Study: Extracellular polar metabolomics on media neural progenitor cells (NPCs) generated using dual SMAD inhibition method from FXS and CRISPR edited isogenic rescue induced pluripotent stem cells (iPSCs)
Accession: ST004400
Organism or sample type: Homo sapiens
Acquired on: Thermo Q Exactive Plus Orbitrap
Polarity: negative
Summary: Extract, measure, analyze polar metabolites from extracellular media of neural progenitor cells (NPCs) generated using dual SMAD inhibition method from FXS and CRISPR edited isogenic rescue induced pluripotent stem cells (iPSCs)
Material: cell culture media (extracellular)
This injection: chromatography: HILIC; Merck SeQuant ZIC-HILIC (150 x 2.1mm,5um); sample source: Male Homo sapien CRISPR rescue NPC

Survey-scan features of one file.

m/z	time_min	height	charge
179.034	1.45	6.5e4	-
95.984	1.48	6.2e4	-
94.976	1.50	7.0e4	-
235.953	1.50	6.1e4	-
84.019	1.53	8.2e4	-
100.998	1.53	8.0e4	-
103.998	1.53	6.3e4	-
94.982	1.55	6.4e4	-
123.030	1.57	6.1e4	-
144.019	1.60	6.2e4	-
181.071	1.65	6.5e4	-
121.028	1.67	2.0e5	-
139.974	1.67	1.0e5	-
196.903	1.67	6.5e4	-
148.039	1.67	6.2e4	-
136.990	1.69	9.0e4	-
218.068	1.69	7.4e4	-
152.038	1.69	7.2e4	-
156.066	1.69	7.0e4	-
174.961	1.69	6.7e4	-
178.072	1.69	6.5e4	-
103.002	1.72	8.6e4	-
115.014	1.72	6.7e4	-
158.054	1.72	6.3e4	-
186.041	1.72	6.1e4	-
187.081	1.72	6.0e4	-
133.051	1.74	5.7e5	-
150.041	1.74	1.4e5	-
147.030	1.74	1.2e5	-
117.045	1.74	7.0e4	-
170.046	1.74	6.0e4	-
138.055	1.77	7.5e4	-
192.911	1.77	7.5e4	-
154.959	1.77	6.5e4	-
99.924	1.77	6.4e4	-
187.097	1.77	5.9e4	-
633.198	1.82	6.9e4	1
165.040	1.84	1.9e5	-
175.025	1.84	7.8e4	-
239.060	1.86	9.6e4	-
197.092	1.86	8.1e4	-
252.091	1.87	1.1e5	1
251.096	1.89	1.7e5	-
113.023	1.91	6.9e5	-
79.956	1.91	1.7e5	-
73.016	1.91	7.9e4	-
218.068	1.91	7.8e4	-
154.061	1.91	6.3e4	-
112.003	1.91	6.1e4	-
165.018	1.91	6.1e4	-
74.992	1.91	5.9e4	-
410.062	1.94	8.5e4	-
353.049	1.94	8.5e4	1
223.028	1.94	8.1e4	-
187.081	1.94	6.6e4	-
321.074	1.96	2.8e5	1
268.068	1.96	2.7e5	1
495.182	1.96	2.5e5	1
171.831	1.96	7.5e4	-
154.050	1.96	6.7e4	-
294.055	1.96	6.3e4	-
93.044	1.96	6.3e4	-
148.039	1.96	6.0e4	-
101.023	1.98	6.5e5	-
208.101	1.98	1.5e5	-
167.836	1.98	1.3e5	-
155.035	1.98	1.1e5	-
265.108	1.98	8.7e4	-
118.903	1.98	8.0e4	-
177.055	1.98	7.9e4	-
210.931	2.01	2.1e5	-
169.833	2.01	1.1e5	-
269.140	2.01	1.1e5	-
114.935	2.01	8.5e4	-
218.104	2.01	7.5e4	-
153.066	2.01	7.4e4	-
178.072	2.01	7.2e4	-
187.073	2.01	6.9e4	-
164.071	2.01	6.0e4	-
367.065	2.03	2.1e5	1
142.040	2.03	1.2e5	-
147.030	2.03	1.1e5	-
115.014	2.03	9.3e4	-
149.082	2.03	8.8e4	-
79.029	2.03	8.2e4	-
288.909	2.03	8.0e4	-
137.046	2.03	7.7e4	-
201.089	2.03	7.6e4	-
115.029	2.03	7.5e4	-
189.041	2.03	7.4e4	-
211.133	2.03	6.4e4	-
286.912	2.06	1.9e5	-
253.145	2.06	5.9e4	-
236.078	2.08	2.9e5	1
188.111	2.08	2.1e5	-
136.039	2.08	8.9e4	-
417.156	2.08	6.6e4	1
249.032	2.08	1.5e5	-
181.053	2.10	2.3e5	-
220.101	2.10	2.0e5	-
132.867	2.10	8.2e4	-
118.903	2.10	7.8e4	-
164.034	2.10	7.0e4	-
118.008	2.10	6.9e4	-
74.992	2.10	6.9e4	-
158.126	2.13	6.9e4	-
221.081	2.13	6.9e4	-
90.970	2.15	8.1e4	-
105.959	2.18	1.3e5	-
277.018	2.18	1.1e5	-
133.991	2.18	7.1e4	-
227.107	2.20	1.2e5	-
163.075	2.20	9.2e4	-
111.044	2.20	6.7e4	-
149.993	2.20	6.0e4	-
110.035	2.22	6.6e5	-
108.019	2.22	6.3e5	-
149.046	2.22	5.4e5	-
146.035	2.22	4.1e5	-
210.078	2.22	3.8e5	-
158.046	2.22	3.3e5	-
119.060	2.22	2.9e5	-
138.030	2.22	2.7e5	-
203.093	2.22	2.2e5	-
89.013	2.22	2.0e5	-
97.003	2.22	2.0e5	-
162.030	2.22	1.9e5	-
178.061	2.22	1.9e5	-
351.033	2.22	1.8e5	1
98.035	2.22	1.7e5	-
176.082	2.22	1.6e5	-
151.061	2.22	1.6e5	-
104.024	2.22	1.5e5	-
205.072	2.22	1.5e5	-
199.073	2.22	1.5e5	-
142.040	2.22	1.5e5	-
201.089	2.22	1.4e5	-
155.035	2.22	1.4e5	-
137.046	2.22	1.3e5	-
94.040	2.22	1.3e5	-
203.057	2.22	1.3e5	-
172.070	2.22	1.2e5	-
170.046	2.22	1.2e5	-
79.029	2.22	1.2e5	-
149.054	2.22	1.1e5	-
115.029	2.22	1.1e5	-
95.060	2.22	1.1e5	-
174.041	2.22	1.1e5	-
197.082	2.22	1.1e5	-
93.044	2.22	1.0e5	-
158.054	2.22	9.9e4	-
154.983	2.22	9.8e4	-
218.068	2.22	9.4e4	-
131.043	2.22	8.4e4	-
190.061	2.22	8.0e4	-
164.065	2.22	7.9e4	-
146.046	2.22	7.5e4	-
207.088	2.22	7.4e4	-
160.070	2.22	6.9e4	-
199.098	2.22	6.9e4	-
244.120	2.22	6.8e4	-
241.120	2.22	5.8e4	-
375.181	2.23	6.2e5	1
301.145	2.23	4.6e5	1
162.066	2.25	6.9e5	-
172.062	2.25	6.0e5	-
76.003	2.25	4.5e5	-
213.089	2.25	4.3e5	-
183.067	2.25	3.8e5	-
135.066	2.25	3.4e5	-
94.003	2.25	3.4e5	-
96.055	2.25	3.1e5	-
120.019	2.25	3.1e5	-
161.082	2.25	2.9e5	-
134.071	2.25	2.8e5	-
147.030	2.25	2.3e5	-
196.062	2.25	2.3e5	-
251.092	2.25	2.2e5	-
191.093	2.25	2.1e5	-
204.088	2.25	2.0e5	-
110.043	2.25	2.0e5	-
148.062	2.25	1.9e5	-
140.045	2.25	1.9e5	-
177.041	2.25	1.8e5	-
100.998	2.25	1.8e5	-
115.050	2.25	1.6e5	-
115.014	2.25	1.5e5	-
188.093	2.25	1.3e5	-
172.051	2.25	1.3e5	-
178.073	2.25	1.2e5	-
76.987	2.25	1.2e5	-
123.030	2.25	1.2e5	-
72.992	2.25	1.2e5	-
218.104	2.25	1.2e5	-
187.073	2.25	1.2e5	-
212.057	2.25	1.2e5	-
137.071	2.25	1.1e5	-
217.073	2.25	1.1e5	-
180.077	2.25	1.0e5	-
187.097	2.25	1.0e5	-
